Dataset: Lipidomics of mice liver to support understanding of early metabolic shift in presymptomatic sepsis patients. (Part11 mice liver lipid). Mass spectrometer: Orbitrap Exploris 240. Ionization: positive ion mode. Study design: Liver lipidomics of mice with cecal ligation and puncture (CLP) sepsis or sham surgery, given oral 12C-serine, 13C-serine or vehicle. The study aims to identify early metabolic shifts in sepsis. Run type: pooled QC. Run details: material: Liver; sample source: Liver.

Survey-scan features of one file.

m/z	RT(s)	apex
208.898	542	3.0e5
1458.089	543	1.2e6
436.777	543	8.5e5
1045.204	543	3.9e5
242.121	543	2.6e5
1246.863	544	8.0e5
803.555	544	8.0e5
203.081	544	6.6e5
808.579	544	5.0e5
806.567	544	1.4e6
1196.845	544	7.9e5
795.572	544	7.4e5
227.452	544	3.6e5
780.590	545	1.0e6
1162.351	545	6.5e5
1220.850	545	5.6e5
837.558	545	4.7e5
808.662	545	4.3e5
1044.201	545	3.3e5
203.086	545	1.7e6
759.568	545	1.1e6
734.434	545	1.0e6
1173.352	545	7.1e5
1171.340	545	6.2e5
1479.156	545	5.3e5
1154.817	545	4.4e5
227.448	545	3.9e5
816.509	545	3.6e5
792.552	546	1.5e6
1196.341	546	7.7e5
825.544	546	7.1e5
854.517	546	6.1e5
821.532	546	4.7e5
808.495	546	4.5e5
304.300	546	3.3e5
887.510	546	3.1e5
746.561	547	8.3e5
1170.336	547	7.3e5
1146.328	547	6.3e5
804.560	547	4.8e5
